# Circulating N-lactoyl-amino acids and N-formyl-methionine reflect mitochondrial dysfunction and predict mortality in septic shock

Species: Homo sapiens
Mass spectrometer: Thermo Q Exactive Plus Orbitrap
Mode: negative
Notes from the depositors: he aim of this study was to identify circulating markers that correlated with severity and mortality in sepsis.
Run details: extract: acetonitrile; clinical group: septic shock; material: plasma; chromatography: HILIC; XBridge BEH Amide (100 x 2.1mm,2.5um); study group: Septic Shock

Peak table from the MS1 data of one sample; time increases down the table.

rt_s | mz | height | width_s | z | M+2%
327 | 277.033 | 2.5e5 | 12 | - | -
327 | 233.007 | 2.4e5 | 6 | - | -
327 | 163.061 | 2.4e5 | 11 | - | -
327 | 179.038 | 2.2e5 | 8 | - | -
327 | 238.093 | 1.9e5 | 18 | - | -
327 | 217.012 | 1.8e5 | 7 | - | -
327 | 156.961 | 1.7e5 | 8 | - | -
327 | 168.991 | 1.5e5 | 9 | - | -
327 | 200.033 | 1.4e5 | 5 | - | -
327 | 435.031 | 1.2e5 | 14 | - | -
327 | 247.023 | 1.1e5 | 7 | - | -
327 | 283.053 | 1.0e5 | 8 | - | -
327 | 253.093 | 7.0e4 | 14 | - | -
327 | 441.051 | 5.5e4 | 6 | - | -
328 | 238.994 | 3.9e5 | 8 | - | -
328 | 354.925 | 2.5e5 | 16 | - | -
328 | 201.017 | 2.1e5 | 8 | - | -
328 | 127.077 | 2.0e5 | 7 | - | -
328 | 211.082 | 1.7e5 | 7 | - | -
328 | 134.944 | 1.4e5 | 18 | - | -
328 | 209.022 | 1.2e5 | 9 | - | -
328 | 382.956 | 1.2e5 | 13 | - | -
328 | 171.006 | 1.0e5 | 16 | - | -
328 | 438.904 | 8.4e4 | 10 | - | -
328 | 134.047 | 7.2e4 | 21 | - | -
328 | 113.001 | 7.1e4 | 12 | - | -
328 | 284.979 | 6.3e4 | 6 | - | -
329 | 686.811 | 1.1e6 | 13 | 1 | 49
329 | 588.834 | 9.2e5 | 14 | 1 | 46
329 | 335.930 | 8.3e5 | 13 | 1 | 20
329 | 744.853 | 7.6e5 | 9 | 1 | 49
329 | 452.902 | 7.3e5 | 14 | 1 | 32
329 | 784.788 | 5.6e5 | 13 | 1 | 90
329 | 336.971 | 5.3e5 | 13 | - | -
329 | 550.878 | 4.9e5 | 14 | - | -
329 | 454.919 | 4.6e5 | 12 | - | -
329 | 338.929 | 4.3e5 | 13 | - | -
329 | 356.940 | 4.2e5 | 13 | - | -
329 | 434.948 | 4.1e5 | 7 | - | -
329 | 604.865 | 3.9e5 | 13 | - | -
329 | 132.946 | 3.7e5 | 18 | - | -
329 | 433.906 | 3.4e5 | 13 | - | -
329 | 173.082 | 3.3e5 | 6 | - | -
329 | 552.896 | 3.3e5 | 10 | - | -
329 | 143.970 | 3.1e5 | 14 | - | -
329 | 237.953 | 3.0e5 | 12 | - | -
329 | 436.906 | 2.9e5 | 10 | - | -
329 | 256.947 | 2.8e5 | 17 | - | -
329 | 116.978 | 2.4e5 | 19 | - | -
329 | 650.852 | 2.3e5 | 13 | - | -
329 | 108.013 | 2.2e5 | 6 | - | -
329 | 884.763 | 2.0e5 | 9 | - | -
329 | 650.876 | 1.9e5 | 9 | - | -
329 | 532.925 | 1.9e5 | 8 | - | -
329 | 606.863 | 1.8e5 | 14 | - | -
329 | 214.956 | 1.7e5 | 19 | - | -
329 | 158.982 | 1.7e5 | 6 | - | -
329 | 240.952 | 1.7e5 | 13 | - | -
329 | 690.808 | 1.6e5 | 10 | - | -
329 | 534.884 | 1.5e5 | 8 | - | -
329 | 844.828 | 1.5e5 | 7 | - | -
329 | 412.908 | 1.4e5 | 13 | - | -
329 | 295.906 | 1.1e5 | 19 | - | -
329 | 340.927 | 1.0e5 | 6 | - | -
329 | 980.740 | 9.1e4 | 7 | - | -
329 | 436.946 | 8.9e4 | 10 | - | -
329 | 338.969 | 8.2e4 | 14 | - | -
329 | 171.139 | 8.0e4 | 23 | - | -
329 | 71.878 | 7.8e4 | 8 | - | -
329 | 314.931 | 7.6e4 | 15 | - | -
329 | 748.850 | 7.5e4 | 5 | - | -
329 | 393.883 | 7.5e4 | 6 | - | -
329 | 490.915 | 6.4e4 | 6 | - | -
330 | 97.977 | 3.9e5 | 14 | - | -
330 | 648.853 | 3.5e5 | 14 | - | -
330 | 882.766 | 3.0e5 | 9 | - | -
330 | 187.109 | 2.2e5 | 7 | - | -
330 | 842.830 | 2.1e5 | 9 | - | -
330 | 552.877 | 2.0e5 | 13 | - | -
330 | 531.883 | 1.4e5 | 10 | - | -
330 | 293.919 | 1.2e5 | 17 | - | -
330 | 391.896 | 1.1e5 | 15 | - | -
330 | 352.723 | 9.2e4 | 8 | - | -
330 | 630.902 | 9.1e4 | 8 | - | -
330 | 285.086 | 8.4e4 | 6 | - | -
330 | 356.923 | 6.1e4 | 14 | - | -
331 | 157.057 | 1.0e6 | 9 | 1 | 11
331 | 577.925 | 9.5e5 | 7 | 1 | 32
331 | 437.938 | 5.1e5 | 7 | - | -
331 | 170.043 | 4.6e5 | 7 | - | -
331 | 91.053 | 4.5e5 | 6 | - | -
331 | 675.902 | 4.5e5 | 6 | - | -
331 | 260.065 | 4.1e5 | 6 | - | -
331 | 271.114 | 4.0e5 | 13 | - | -
331 | 268.104 | 3.8e5 | 13 | - | -
331 | 582.934 | 3.7e5 | 7 | - | -
331 | 91.047 | 3.4e5 | 6 | - | -
331 | 535.915 | 2.9e5 | 6 | - | -
331 | 91.080 | 2.6e5 | 6 | - | -
331 | 718.847 | 2.1e5 | 7 | - | -
331 | 326.005 | 2.0e5 | 5 | - | -
331 | 715.838 | 2.0e5 | 6 | - | -
331 | 91.046 | 2.0e5 | 3 | - | -
331 | 680.913 | 1.9e5 | 6 | - | -
331 | 423.982 | 1.7e5 | 6 | - | -
331 | 421.907 | 1.7e5 | 5 | - | -
331 | 677.902 | 1.6e5 | 6 | - | -
331 | 323.930 | 1.5e5 | 6 | - | -
331 | 510.885 | 1.2e5 | 14 | - | -
331 | 439.936 | 1.1e5 | 5 | - | -
331 | 579.904 | 1.0e5 | 6 | - | -
331 | 328.900 | 8.2e4 | 10 | - | -
331 | 375.009 | 8.0e4 | 10 | - | -
331 | 141.955 | 7.7e4 | 15 | - | -
331 | 460.176 | 6.8e4 | 9 | - | -
332 | 414.008 | 1.2e6 | 5 | - | -
332 | 580.936 | 1.0e6 | 7 | - | -
332 | 511.985 | 7.6e5 | 5 | - | -
332 | 223.062 | 6.1e5 | 5 | - | -
332 | 342.971 | 6.0e5 | 7 | - | -
332 | 339.961 | 5.9e5 | 7 | - | -
332 | 417.018 | 5.9e5 | 5 | - | -
332 | 440.948 | 5.8e5 | 7 | - | -
332 | 172.012 | 5.6e5 | 7 | - | -
332 | 316.031 | 5.4e5 | 5 | - | -
332 | 219.038 | 5.3e5 | 9 | - | -
332 | 678.912 | 5.1e5 | 7 | - | -
332 | 173.054 | 5.1e5 | 8 | - | -
332 | 169.002 | 4.9e5 | 7 | - | -
332 | 257.055 | 4.9e5 | 6 | - | -
332 | 410.998 | 4.4e5 | 5 | - | -
332 | 319.041 | 4.4e5 | 5 | - | -
332 | 609.962 | 4.1e5 | 5 | - | -
332 | 514.995 | 3.3e5 | 5 | - | -
332 | 191.007 | 3.1e5 | 6 | - | -
332 | 156.979 | 3.1e5 | 15 | - | -
332 | 157.003 | 2.9e5 | 14 | - | -
332 | 175.012 | 2.9e5 | 6 | - | -
332 | 187.997 | 2.8e5 | 6 | - | -
332 | 508.974 | 2.8e5 | 5 | - | -
332 | 147.017 | 2.5e5 | 6 | - | -
332 | 416.006 | 2.5e5 | 5 | - | -
332 | 289.003 | 2.4e5 | 7 | - | -
332 | 92.048 | 2.3e5 | 6 | - | -
332 | 89.038 | 2.0e5 | 6 | - | -
332 | 274.124 | 2.0e5 | 13 | - | -
332 | 620.870 | 1.8e5 | 7 | - | -
332 | 612.972 | 1.8e5 | 5 | - | -
332 | 244.994 | 1.8e5 | 6 | - | -
332 | 326.940 | 1.8e5 | 7 | - | -
332 | 241.984 | 1.7e5 | 6 | - | -
332 | 167.023 | 1.7e5 | 7 | - | -
332 | 776.890 | 1.6e5 | 7 | - | -
332 | 219.051 | 1.5e5 | 6 | - | -
332 | 202.080 | 1.4e5 | 5 | - | -
332 | 519.884 | 1.2e5 | 5 | - | -
332 | 190.024 | 1.2e5 | 8 | - | -
332 | 611.960 | 1.2e5 | 5 | - | -
332 | 187.014 | 1.1e5 | 6 | - | -
332 | 522.893 | 1.0e5 | 5 | - | -
332 | 122.960 | 9.3e4 | 15 | - | -
332 | 481.928 | 9.1e4 | 7 | - | -
334 | 257.066 | 6.1e5 | 6 | - | -
334 | 260.076 | 5.8e5 | 6 | - | -
334 | 538.925 | 3.2e5 | 7 | - | -
334 | 263.095 | 2.8e5 | 3 | - | -
334 | 277.134 | 2.4e5 | 13 | - | -
334 | 260.084 | 2.3e5 | 5 | - | -
334 | 159.077 | 2.1e5 | 6 | - | -
334 | 170.033 | 2.0e5 | 7 | - | -
334 | 365.135 | 1.9e5 | 6 | - | -
334 | 344.969 | 1.9e5 | 5 | - | -
334 | 329.035 | 1.8e5 | 5 | - | -
334 | 427.012 | 1.7e5 | 5 | - | -
334 | 424.917 | 1.5e5 | 8 | - | -
334 | 617.860 | 1.3e5 | 6 | - | -
334 | 778.887 | 1.2e5 | 6 | - | -
334 | 341.959 | 1.2e5 | 6 | - | -
334 | 813.814 | 1.1e5 | 6 | - | -
334 | 258.964 | 1.1e5 | 9 | - | -
334 | 158.922 | 1.0e5 | 15 | - | -
334 | 742.777 | 9.7e4 | 15 | - | -
334 | 636.901 | 9.4e4 | 5 | - | -
334 | 199.038 | 8.4e4 | 8 | - | -
335 | 231.058 | 1.1e6 | 6 | - | -
335 | 133.081 | 9.0e5 | 7 | - | -
335 | 423.994 | 4.2e5 | 5 | - | -
335 | 326.016 | 3.5e5 | 7 | - | -
335 | 168.078 | 3.2e5 | 13 | - | -
335 | 168.018 | 2.1e5 | 6 | - | -
335 | 363.973 | 1.5e5 | 5 | - | -
335 | 296.918 | 8.2e4 | 12 | - | -
335 | 313.936 | 7.0e4 | 12 | - | -
336 | 392.880 | 1.1e6 | 19 | 1 | 28
336 | 212.957 | 1.1e6 | 19 | - | -
336 | 299.101 | 8.2e5 | 6 | - | -
336 | 157.013 | 4.5e5 | 7 | - | -
336 | 459.172 | 3.1e5 | 12 | - | -
336 | 156.967 | 2.8e5 | 5 | - | -
336 | 492.855 | 2.0e5 | 10 | - | -
